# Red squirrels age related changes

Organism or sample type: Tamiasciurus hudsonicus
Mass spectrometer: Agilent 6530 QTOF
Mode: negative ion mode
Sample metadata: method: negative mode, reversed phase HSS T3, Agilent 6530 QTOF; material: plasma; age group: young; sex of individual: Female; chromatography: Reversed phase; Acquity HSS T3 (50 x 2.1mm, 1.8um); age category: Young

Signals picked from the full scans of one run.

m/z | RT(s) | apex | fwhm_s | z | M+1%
162.839 | 30 | 7.2e3 | 3 | - | -
158.978 | 30 | 7.0e3 | 3 | 1 | 20
102.957 | 31 | 6.5e3 | 4 | - | -
238.931 | 32 | 7.5e3 | 2 | - | -
895.345 | 33 | 7.1e3 | 2 | - | -
112.986 | 33 | 3.3e5 | 4 | 1 | 2
248.961 | 33 | 2.1e5 | 3 | 1 | 5
316.948 | 33 | 2.1e5 | 3 | 1 | 5
452.924 | 33 | 1.6e5 | 3 | 1 | 8
384.936 | 33 | 1.6e5 | 3 | 1 | 7
588.899 | 33 | 1.6e5 | 3 | 1 | 10
520.911 | 33 | 1.5e5 | 3 | 1 | 9
656.886 | 33 | 1.0e5 | 3 | 1 | 11
724.874 | 33 | 9.5e4 | 3 | 1 | 12
792.862 | 33 | 8.0e4 | 2 | 1 | 14
180.973 | 33 | 7.7e4 | 4 | 1 | 4
860.849 | 33 | 5.9e4 | 3 | 1 | 14
928.837 | 33 | 4.2e4 | 2 | 1 | 19
996.825 | 33 | 3.3e4 | 2 | 1 | 15
758.868 | 33 | 2.7e4 | 2 | 1 | 13
826.856 | 33 | 2.6e4 | 2 | 1 | 16
604.872 | 33 | 2.4e4 | 3 | 1 | 11
894.842 | 33 | 2.3e4 | 2 | 1 | 16
672.859 | 33 | 2.0e4 | 3 | - | -
536.884 | 33 | 2.0e4 | 3 | 1 | 9
962.831 | 33 | 1.9e4 | 2 | - | -
468.896 | 33 | 1.8e4 | 3 | 1 | 10
808.836 | 33 | 1.6e4 | 2 | - | -
902.830 | 33 | 1.4e4 | 2 | - | -
834.843 | 33 | 1.3e4 | 2 | 1 | 26
766.856 | 33 | 1.3e4 | 2 | - | -
868.836 | 33 | 1.2e4 | 2 | 1 | 28
800.848 | 33 | 1.2e4 | 2 | - | -
690.880 | 33 | 1.2e4 | 2 | 1 | 15
970.819 | 33 | 1.1e4 | 2 | 1 | 33
936.824 | 33 | 1.1e4 | 2 | - | -
400.909 | 33 | 1.1e4 | 3 | 1 | 8
793.362 | 33 | 9.1e3 | 2 | 2 | 123
944.815 | 33 | 9.0e3 | 2 | 1 | 25
732.860 | 33 | 8.7e3 | 2 | - | -
827.356 | 33 | 8.5e3 | 2 | 2 | 50
861.351 | 33 | 7.9e3 | 2 | 2 | 107
929.338 | 33 | 7.7e3 | 2 | 2 | 102
759.368 | 33 | 7.4e3 | 2 | 2 | 48
997.325 | 33 | 7.2e3 | 2 | 2 | 67
698.870 | 33 | 6.5e3 | 2 | - | -
332.922 | 34 | 8.8e3 | 3 | - | -
306.919 | 34 | 7.0e4 | 2 | - | -
374.905 | 34 | 4.6e4 | 3 | - | -
442.894 | 34 | 4.2e4 | 2 | - | -
510.881 | 34 | 4.0e4 | 2 | - | -
578.868 | 34 | 3.5e4 | 2 | - | -
646.855 | 34 | 2.2e4 | 2 | - | -
500.853 | 34 | 2.0e4 | 2 | - | -
568.839 | 34 | 1.9e4 | 2 | - | -
376.903 | 34 | 1.6e4 | 4 | - | -
714.842 | 34 | 1.6e4 | 2 | - | -
444.891 | 34 | 1.4e4 | 2 | - | -
580.866 | 34 | 1.2e4 | 2 | - | -
648.853 | 34 | 7.7e3 | 2 | - | -
526.856 | 34 | 6.6e3 | 2 | - | -
102.957 | 35 | 7.3e4 | 2 | - | -
238.931 | 35 | 5.7e4 | 2 | - | -
296.890 | 35 | 5.1e4 | 2 | - | -
298.887 | 35 | 3.3e4 | 2 | - | -
364.878 | 35 | 2.6e4 | 2 | - | -
104.954 | 35 | 2.5e4 | 3 | - | -
432.865 | 35 | 2.0e4 | 2 | - | -
240.928 | 35 | 2.0e4 | 2 | - | -
170.944 | 35 | 1.6e4 | 2 | - | -
434.863 | 35 | 1.4e4 | 2 | - | -
492.821 | 35 | 1.2e4 | 2 | - | -
550.779 | 35 | 9.9e3 | 2 | - | -
286.861 | 35 | 3.6e4 | 2 | - | -
288.858 | 35 | 3.4e4 | 2 | - | -
228.903 | 35 | 3.1e4 | 3 | - | -
230.899 | 35 | 2.0e4 | 2 | - | -
218.874 | 35 | 1.7e4 | 2 | - | -
220.871 | 35 | 1.6e4 | 2 | - | -
344.819 | 35 | 8.7e3 | 2 | - | -
160.915 | 35 | 7.7e3 | 2 | - | -
278.830 | 36 | 3.3e4 | 2 | - | -
276.832 | 36 | 2.6e4 | 2 | - | -
955.971 | 39 | 1.2e4 | 6 | - | -
130.023 | 39 | 1.2e4 | 2 | - | -
135.030 | 40 | 2.0e5 | 2 | 1 | 4
179.056 | 40 | 4.0e4 | 4 | - | -
225.061 | 40 | 1.5e4 | 4 | 1 | 12
129.020 | 40 | 1.3e4 | 4 | - | -
130.062 | 40 | 1.2e4 | 3 | - | -
377.086 | 40 | 5.8e4 | 4 | 1 | 15
256.059 | 40 | 1.7e4 | 3 | - | -
185.022 | 40 | 1.5e4 | 3 | - | -
435.046 | 40 | 1.2e4 | 4 | - | -
133.014 | 41 | 9.7e4 | 4 | 1 | 5
197.808 | 41 | 6.5e4 | 9 | - | -
254.982 | 41 | 3.2e4 | 3 | - | -
199.805 | 41 | 2.9e4 | 9 | - | -
207.051 | 41 | 2.6e4 | 3 | 1 | 10
264.058 | 41 | 2.4e4 | 3 | - | -
144.030 | 41 | 2.1e4 | 4 | - | -
167.021 | 41 | 2.0e4 | 3 | - | -
228.080 | 41 | 1.2e4 | 4 | - | -
149.045 | 41 | 1.2e4 | 4 | 1 | 7
286.041 | 41 | 1.1e4 | 3 | - | -
274.103 | 41 | 9.9e3 | 4 | - | -
266.055 | 41 | 9.5e3 | 3 | - | -
119.035 | 41 | 8.8e3 | 17 | - | -
437.041 | 41 | 8.3e3 | 4 | 1 | 20
539.137 | 41 | 6.5e3 | 4 | 1 | 27
343.998 | 41 | 6.5e3 | 3 | - | -
177.040 | 41 | 6.4e3 | 3 | - | -
324.094 | 41 | 6.3e3 | 3 | - | -
201.802 | 41 | 6.3e3 | 9 | - | -
195.811 | 41 | 5.2e4 | 9 | 1 | 3
105.020 | 42 | 1.6e4 | 5 | - | -
188.056 | 42 | 6.4e3 | 3 | - | -
145.014 | 43 | 6.4e4 | 4 | - | -
101.025 | 43 | 9.7e3 | 4 | 1 | 7
224.958 | 43 | 8.8e3 | 3 | - | -
146.965 | 43 | 6.2e3 | 5 | - | -
87.009 | 43 | 2.2e4 | 5 | 1 | 3
279.039 | 43 | 2.2e4 | 5 | 1 | 13
202.973 | 43 | 1.5e4 | 3 | - | -
144.967 | 43 | 1.3e4 | 10 | - | -
306.057 | 43 | 6.4e3 | 4 | - | -
175.025 | 44 | 6.1e4 | 4 | 1 | 7
232.985 | 44 | 1.3e4 | 3 | 1 | 11
232.983 | 45 | 1.2e4 | 5 | - | -
191.019 | 45 | 9.2e3 | 6 | - | -
112.986 | 50 | 9.3e3 | 8 | 1 | 4
254.981 | 51 | 6.8e3 | 6 | - | -
157.014 | 51 | 8.0e3 | 5 | - | -
199.022 | 51 | 6.7e3 | 3 | - | -
146.982 | 52 | 2.6e4 | 4 | 1 | 3
147.025 | 52 | 7.0e3 | 4 | - | -
162.838 | 53 | 9.2e3 | 8 | - | -
201.038 | 53 | 8.9e4 | 4 | - | -
269.087 | 53 | 3.5e4 | 5 | 1 | 12
125.001 | 53 | 1.8e4 | 4 | - | -
313.051 | 53 | 9.5e3 | 4 | 1 | 12
160.841 | 53 | 9.1e3 | 9 | - | -
89.025 | 54 | 5.1e5 | 4 | 1 | 3
179.056 | 54 | 4.0e4 | 4 | 1 | 7
187.042 | 54 | 2.0e4 | 4 | - | -
126.998 | 54 | 6.6e3 | 5 | - | -
144.974 | 55 | 3.9e4 | 4 | - | -
256.987 | 55 | 6.4e3 | 4 | - | -
100.988 | 56 | 7.2e3 | 4 | - | -
127.996 | 57 | 8.4e4 | 6 | 1 | 7
240.007 | 57 | 1.0e4 | 4 | - | -
174.983 | 58 | 7.3e4 | 4 | 1 | 7
86.974 | 58 | 1.7e4 | 4 | 1 | 5
286.996 | 58 | 6.7e3 | 4 | - | -
156.973 | 58 | 8.0e3 | 5 | - | -
333.094 | 60 | 6.6e3 | 4 | - | -
126.998 | 60 | 6.5e3 | 4 | - | -
313.052 | 60 | 6.8e3 | 4 | 1 | 11
167.021 | 61 | 3.2e4 | 4 | 1 | 7
147.028 | 61 | 1.3e4 | 4 | - | -
135.024 | 62 | 2.9e4 | 3 | 1 | 8
191.020 | 62 | 1.2e4 | 6 | 1 | 8
189.041 | 63 | 6.4e3 | 6 | - | -
208.974 | 64 | 9.9e3 | 5 | - | -
209.009 | 64 | 7.0e3 | 5 | - | -
160.841 | 65 | 7.0e3 | 18 | - | -
115.003 | 65 | 1.1e4 | 4 | - | -
157.012 | 65 | 1.0e4 | 10 | 1 | 7
135.031 | 66 | 3.0e4 | 5 | - | -
195.810 | 70 | 7.5e3 | 14 | - | -
197.807 | 70 | 9.5e3 | 13 | - | -
128.035 | 73 | 5.4e4 | 6 | 1 | 6
115.003 | 75 | 9.3e3 | 6 | 1 | 6
151.025 | 78 | 2.5e4 | 6 | 1 | 8
180.066 | 80 | 6.9e4 | 6 | 1 | 11
117.019 | 80 | 6.6e4 | 9 | 1 | 5
248.054 | 80 | 8.0e3 | 7 | 1 | 14
279.039 | 81 | 6.5e4 | 6 | 1 | 12
189.040 | 81 | 7.0e3 | 8 | - | -
209.012 | 81 | 6.6e3 | 4 | 1 | 7
243.062 | 83 | 1.7e4 | 6 | 1 | 8
289.067 | 83 | 1.4e4 | 5 | 1 | 13
160.842 | 92 | 1.5e4 | 58 | - | -
229.069 | 92 | 1.1e4 | 9 | 1 | 13
103.040 | 92 | 2.2e4 | 9 | - | -
171.027 | 92 | 1.4e4 | 11 | - | -
162.839 | 92 | 1.3e4 | 58 | - | -
215.038 | 92 | 1.1e4 | 5 | 1 | 8
117.019 | 92 | 8.6e3 | 5 | - | -
160.998 | 92 | 7.2e3 | 10 | - | -
161.045 | 93 | 2.3e4 | 8 | 1 | 9
130.087 | 97 | 4.8e4 | 10 | 1 | 7
215.035 | 97 | 1.1e4 | 7 | - | -
198.074 | 97 | 1.0e4 | 7 | - | -
147.065 | 97 | 6.7e3 | 11 | 1 | 10
129.060 | 103 | 4.6e4 | 10 | - | -
103.040 | 109 | 7.2e3 | 7 | 1 | 7
267.074 | 112 | 7.2e4 | 6 | 1 | 12
303.050 | 112 | 1.2e4 | 6 | 1 | 15
335.061 | 112 | 7.1e3 | 5 | 1 | 15
